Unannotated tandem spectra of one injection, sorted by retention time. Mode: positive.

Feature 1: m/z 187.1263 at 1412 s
# ProductMz RelativeIntensity
83.0865 102
88.0225 836
104.9932 222
105.0489 43
128.9537 37
142.0691 62
163.0189 217
164.0219 43
181.0294 256
182.0332 41
187.1271 999

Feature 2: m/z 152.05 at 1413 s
# ProductMz RelativeIntensity
58.0662 110
59.0503 7
59.0741 152
88.1068 10
89.0606 24
95.0500 5
108.8801 6
109.0652 7
134.1122 8
152.0479 999

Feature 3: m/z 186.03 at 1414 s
# ProductMz RelativeIntensity
83.0865 44
88.0225 341
104.9931 189
163.0187 999
181.0293 932

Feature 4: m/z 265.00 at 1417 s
# ProductMz RelativeIntensity
223.9776 435
241.9883 999
256.0040 355

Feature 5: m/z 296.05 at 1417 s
# ProductMz RelativeIntensity
88.0764 111
128.9534 31
184.0198 513
240.0829 275
241.9883 40
250.9884 999
269.0354 507

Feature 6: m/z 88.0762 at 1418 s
# ProductMz RelativeIntensity
70.0662 254
72.0454 72
72.0818 223
88.0766 999

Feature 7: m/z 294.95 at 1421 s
# ProductMz RelativeIntensity
128.9541 25
157.0508 24
184.0195 90
203.0928 27
204.9158 13
228.2733 15
240.0825 23
241.9867 19
250.9887 283
269.0356 205
294.9528 999

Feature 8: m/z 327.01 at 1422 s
# ProductMz RelativeIntensity
98.9850 999
174.9928 526
251.0007 184
327.0096 33

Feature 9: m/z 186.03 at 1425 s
# ProductMz RelativeIntensity
83.0865 38
88.0225 275
104.9931 159
163.0188 999
181.0294 963
182.0333 36

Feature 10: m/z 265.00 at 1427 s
# ProductMz RelativeIntensity
223.9778 439
241.9884 999
256.0039 333

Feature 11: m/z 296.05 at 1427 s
# ProductMz RelativeIntensity
88.0767 66
184.0199 684
223.9781 156
240.0827 289
241.9875 52
250.9888 999
269.0359 641

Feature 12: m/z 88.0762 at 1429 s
# ProductMz RelativeIntensity
70.0662 238
72.0454 79
72.0818 217
88.0766 999

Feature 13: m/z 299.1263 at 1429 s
# ProductMz RelativeIntensity
57.0710 48
130.9391 362
153.0142 82
187.0017 999
243.0646 140

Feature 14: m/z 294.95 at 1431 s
# ProductMz RelativeIntensity
128.9543 23
157.0504 14
184.0195 91
191.1882 12
223.9785 22
240.0825 24
241.9877 21
250.9887 272
269.0356 175
294.9528 999

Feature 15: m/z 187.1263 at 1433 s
# ProductMz RelativeIntensity
83.0866 115
88.0225 819
104.9931 207
105.0485 37
142.0689 44
163.0187 221
181.0293 255
182.0326 54
187.1270 999

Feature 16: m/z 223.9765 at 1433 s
# ProductMz RelativeIntensity
62.8880 57
105.0341 71
116.0119 83
149.0239 999
159.0182 90
167.9944 98
177.0553 475
223.9790 115

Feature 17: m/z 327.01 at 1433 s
# ProductMz RelativeIntensity
98.9850 999
174.9929 508
251.0010 228
327.0088 34

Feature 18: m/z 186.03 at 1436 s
# ProductMz RelativeIntensity
83.0866 59
88.0225 335
104.9932 175
163.0188 999
181.0294 947
182.0332 40

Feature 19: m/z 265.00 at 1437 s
# ProductMz RelativeIntensity
223.9777 413
241.9883 999
256.0041 328

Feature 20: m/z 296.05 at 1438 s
# ProductMz RelativeIntensity
88.0768 124
128.9539 36
184.0196 540
223.9779 129
240.0831 410
241.9888 72
244.1255 31
250.9887 999
269.0359 647

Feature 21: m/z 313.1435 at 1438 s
# ProductMz RelativeIntensity
91.0552 999
92.0586 37
149.0240 488
205.0868 34
272.9706 161

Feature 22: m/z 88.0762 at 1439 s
# ProductMz RelativeIntensity
70.0662 236
71.0695 8
72.0455 76
72.0818 232
88.0766 999

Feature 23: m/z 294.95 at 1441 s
# ProductMz RelativeIntensity
88.0765 15
128.9532 16
157.0499 21
184.0200 112
203.0926 17
223.9759 21
240.0825 60
241.9886 15
250.9887 325
269.0359 211
294.9528 999

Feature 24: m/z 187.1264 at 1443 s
# ProductMz RelativeIntensity
83.0865 106
88.0225 825
104.9932 177
105.0489 57
142.0693 57
163.0188 240
164.0223 45
181.0294 249
182.0327 42
187.1270 999

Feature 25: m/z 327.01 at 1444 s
# ProductMz RelativeIntensity
98.9850 999
174.9929 524
251.0010 190

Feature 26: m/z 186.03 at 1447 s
# ProductMz RelativeIntensity
83.0865 43
88.0225 358
104.9930 175
163.0187 999
181.0293 981

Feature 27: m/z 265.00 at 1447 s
# ProductMz RelativeIntensity
223.9775 453
241.9883 999
256.0041 307

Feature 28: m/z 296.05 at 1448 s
# ProductMz RelativeIntensity
88.0768 46
128.9545 48
184.0198 441
223.9776 54
240.0820 259
241.9891 102
250.9884 999
269.0352 517

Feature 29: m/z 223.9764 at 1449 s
# ProductMz RelativeIntensity
55.9499 52
85.0563 66
107.9674 79
149.0239 999
177.0552 335

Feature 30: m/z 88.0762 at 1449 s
# ProductMz RelativeIntensity
70.0662 230
72.0454 75
72.0818 232
88.0766 999

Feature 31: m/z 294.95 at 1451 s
# ProductMz RelativeIntensity
56.9941 10
118.9536 12
128.9543 25
157.0502 28
184.0204 116
198.0907 12
203.0917 14
223.9786 19
240.0829 75
241.9884 21
250.9883 291
269.0359 180
294.9526 999

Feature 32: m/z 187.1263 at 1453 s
# ProductMz RelativeIntensity
83.0864 112
88.0224 857
104.9931 173
142.0687 52
163.0189 257
164.0221 57
181.0293 251
182.0326 45
187.1269 999

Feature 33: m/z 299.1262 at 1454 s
# ProductMz RelativeIntensity
130.9390 411
153.0139 77
187.0017 999
188.0054 54
243.0646 197

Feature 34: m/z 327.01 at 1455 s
# ProductMz RelativeIntensity
98.9849 999
174.9928 522
251.0008 181

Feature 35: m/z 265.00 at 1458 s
# ProductMz RelativeIntensity
223.9776 423
241.9882 999
256.0040 348

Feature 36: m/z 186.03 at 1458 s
# ProductMz RelativeIntensity
83.0864 38
88.0224 334
104.9931 134
121.0085 36
163.0187 999
181.0293 970

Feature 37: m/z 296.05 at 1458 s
# ProductMz RelativeIntensity
88.0768 60
128.9539 48
184.0195 526
220.7487 30
223.9767 52
240.0817 280
241.9885 131
250.9885 999
269.0356 699
296.0481 38

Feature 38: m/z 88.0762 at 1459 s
# ProductMz RelativeIntensity
70.0662 253
72.0454 81
72.0818 235
88.0766 999

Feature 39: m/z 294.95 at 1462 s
# ProductMz RelativeIntensity
88.0759 16
128.9540 22
157.0500 47
184.0200 118
203.0930 24
223.9781 16
240.0831 67
250.9885 322
269.0354 188
283.8844 14
294.9525 999

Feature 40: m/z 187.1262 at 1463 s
# ProductMz RelativeIntensity
83.0864 133
88.0224 792
104.9930 190
105.0489 32
142.0692 39
163.0188 219
164.0217 35
181.0293 239
182.0327 41
187.1270 999

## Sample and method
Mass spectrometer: Q Exactive
Preparation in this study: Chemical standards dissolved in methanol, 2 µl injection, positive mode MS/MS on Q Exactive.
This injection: run type: standard; method: positive mode MS/MS, Q Exactive, 2 µl injection; extract: methanol; material: chemical standards of root exudate compounds
Project: Library of exudate compounds
Tags: Exudates, compounds, LCMS
Accession: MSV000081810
